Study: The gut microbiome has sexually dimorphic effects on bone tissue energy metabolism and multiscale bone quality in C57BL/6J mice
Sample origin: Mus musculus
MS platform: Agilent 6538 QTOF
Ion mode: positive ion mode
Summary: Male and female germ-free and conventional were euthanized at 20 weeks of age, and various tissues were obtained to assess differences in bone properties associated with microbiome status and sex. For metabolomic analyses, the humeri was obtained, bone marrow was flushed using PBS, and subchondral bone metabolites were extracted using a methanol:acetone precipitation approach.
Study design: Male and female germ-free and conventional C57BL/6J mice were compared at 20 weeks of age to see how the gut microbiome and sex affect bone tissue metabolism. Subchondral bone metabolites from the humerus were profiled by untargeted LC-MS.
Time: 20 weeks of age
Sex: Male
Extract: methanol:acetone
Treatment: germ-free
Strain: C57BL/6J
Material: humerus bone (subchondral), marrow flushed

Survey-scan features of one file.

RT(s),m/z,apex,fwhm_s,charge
186,320.090,1.3e4,18,-
187,244.072,3.6e4,19,-
187,528.302,2.3e4,19,2
187,172.130,1.2e4,63,-
187,336.064,1.1e4,12,-
188,481.253,4.6e5,14,1
188,497.230,2.8e5,12,1
188,520.315,3.1e4,18,2
190,549.241,1.1e4,11,-
191,363.016,1.4e4,35,-
193,598.391,3.6e4,22,2
194,606.380,3.5e4,12,1
194,295.033,1.4e4,35,-
194,573.332,1.1e4,22,2
195,407.182,6.6e4,20,-
195,581.321,1.1e4,20,2
197,584.377,2.0e4,15,1
197,614.371,1.7e4,20,-
197,592.366,1.6e4,16,2
198,574.315,2.2e4,19,2
198,156.100,9.0e3,11,-
198,582.302,8.9e3,15,-
199,520.323,1.3e4,14,-
201,103.952,1.6e5,42,-
201,542.327,3.0e4,18,2
201,423.154,1.8e4,19,-
201,408.186,1.3e4,19,-
202,525.277,3.1e5,14,1
202,550.318,2.3e4,20,2
203,542.254,5.4e4,12,1
203,593.263,1.4e4,12,-
205,226.948,5.2e4,26,-
206,628.389,3.8e4,19,2
206,620.402,3.1e4,22,2
206,242.922,2.1e4,23,-
206,572.325,1.7e4,16,2
206,636.374,1.3e4,16,1
208,105.951,7.4e4,42,-
208,650.399,2.7e4,10,2
208,566.325,2.3e4,16,2
208,642.415,2.2e4,18,2
208,658.389,9.0e3,8,2
209,467.182,2.2e4,14,-
209,596.325,1.2e4,16,2
210,451.212,5.1e4,12,-
210,150.123,3.2e4,37,-
210,606.389,2.0e4,16,-
210,134.093,2.0e4,30,-
210,614.880,1.4e4,16,-
210,452.210,1.1e4,11,-
212,192.155,8.0e5,26,1
212,174.143,3.8e5,29,-
212,156.135,5.6e4,29,-
212,175.150,4.0e4,27,-
212,116.102,3.5e4,19,-
212,216.918,3.1e4,7,-
212,564.341,1.8e4,15,2
212,148.110,1.6e4,38,-
212,588.841,1.1e4,12,-
213,214.136,5.2e5,7,1
213,136.110,8.2e4,23,-
213,108.077,3.7e4,49,-
213,134.113,2.5e4,22,-
213,262.196,1.8e4,10,-
213,206.890,1.1e4,7,-
214,122.095,3.7e5,76,-
214,569.309,1.3e5,11,1
214,284.179,6.3e4,7,-
216,120.101,2.7e5,15,1
216,118.120,2.0e4,11,-
216,121.086,1.3e4,19,-
217,102.088,4.2e5,11,1
217,585.277,7.7e4,11,1
217,160.127,4.2e4,14,1
217,101.058,1.7e4,10,-
220,114.891,4.9e4,27,-
223,112.895,1.0e5,27,-
225,104.417,1.2e4,12,-
227,104.104,6.6e6,25,1
227,104.396,1.3e4,14,-
228,104.467,1.0e4,14,-
229,266.068,4.6e4,38,-
229,160.132,1.2e4,8,-
231,112.046,6.8e4,41,-
231,282.043,4.5e4,22,-
231,596.325,1.4e4,7,2
231,594.340,1.3e4,8,2
231,588.343,1.2e4,14,2
232,162.109,2.3e4,18,-
232,672.419,2.2e4,8,2
232,664.426,1.3e4,16,2
232,680.406,1.1e4,10,2
233,629.305,9.2e4,11,1
233,613.328,8.3e4,11,1
235,162.123,1.7e4,53,-
235,232.891,1.4e4,22,-
236,206.170,4.9e4,14,1
236,658.398,1.4e4,10,2
236,192.121,1.3e4,20,-
236,122.923,1.1e4,15,-
238,250.196,5.4e4,14,1
238,248.866,1.0e4,18,-
238,242.922,9.7e3,14,-
238,272.178,9.3e3,12,-
238,650.417,8.7e3,12,2
239,226.948,9.5e3,11,-
240,618.343,1.6e4,11,2
240,610.352,1.1e4,12,-
240,626.324,9.8e3,12,2
242,192.010,2.0e4,7,-
242,176.035,1.8e4,16,-
242,616.355,1.4e4,12,2
242,316.206,1.4e4,15,-
242,160.127,1.2e4,5,-
242,294.221,1.0e4,18,-
243,132.075,7.2e4,15,1
243,136.045,1.3e4,12,-
243,624.341,9.7e3,11,2
244,694.430,2.4e4,14,2
244,686.443,1.1e4,12,2
244,154.056,9.9e3,11,-
246,169.983,1.6e5,14,1
246,185.958,9.6e4,27,-
246,332.953,3.5e4,11,-
246,316.980,3.0e4,8,-
246,126.019,2.5e4,11,-
246,479.950,1.8e4,8,-
246,702.417,1.5e4,14,2
246,463.970,1.5e4,8,-
246,187.955,1.2e4,27,-
246,106.108,1.0e4,15,-
246,390.912,9.4e3,10,-
247,148.000,3.9e4,10,-
247,348.923,1.7e4,11,-
247,495.920,9.4e3,8,-
248,673.330,9.9e4,10,1
248,657.363,5.8e4,10,1
248,340.176,1.6e4,8,2
248,170.028,1.1e4,11,-
250,680.415,1.4e4,14,2
250,688.905,9.0e3,11,-
252,640.354,1.5e4,11,2
252,648.343,1.1e4,11,-
254,638.367,1.0e4,11,2
255,646.352,9.7e3,10,2
257,716.441,2.2e4,12,2
257,724.431,2.2e4,11,2
259,316.980,1.1e4,12,-
261,710.412,1.4e4,11,2
261,702.426,1.1e4,11,2
261,305.957,8.9e3,29,-
262,701.385,2.6e4,10,1
262,362.189,1.5e4,7,-
262,321.928,1.4e4,27,-
263,717.353,7.3e4,8,1
265,201.928,6.6e4,31,-
265,203.929,1.3e4,31,-
265,337.902,1.1e4,23,-
265,670.356,1.1e4,11,2
265,662.366,9.5e3,11,2
267,102.127,4.0e5,27,1
267,105.951,4.1e4,59,-
267,668.367,9.4e3,11,2
269,103.952,9.0e4,59,-
269,746.444,2.4e4,11,2
269,242.922,1.2e4,23,-
269,738.455,1.1e4,11,2
270,122.923,3.5e4,11,-
270,258.896,1.5e4,11,-
270,274.870,1.2e4,10,-
273,167.152,2.8e4,40,-
273,732.429,1.4e4,11,2
274,206.170,6.8e4,7,-
274,192.034,3.0e4,8,-
274,208.007,2.3e4,8,-
274,160.127,1.3e4,26,-
274,106.108,1.0e4,15,-
274,104.346,1.0e4,5,-
274,141.134,9.0e3,31,-
276,250.196,1.1e5,7,1
276,192.010,6.8e4,14,-
276,294.221,5.1e4,7,-
276,162.109,4.5e4,7,-
276,222.164,3.1e4,7,-
276,176.062,2.8e4,16,-
276,345.061,1.4e4,5,-
276,316.206,1.3e4,5,-
276,104.275,1.3e4,8,-
276,218.170,1.2e4,7,-
276,232.149,1.1e4,8,-
276,692.369,1.0e4,10,1
277,120.097,1.0e5,14,-
277,348.176,5.0e4,7,-
277,266.193,4.8e4,8,-
277,304.147,3.0e4,5,-
277,207.982,2.6e4,12,-
277,114.062,1.6e4,11,-
277,338.247,1.6e4,7,-
278,332.198,6.4e4,8,1
278,761.388,5.7e4,10,1
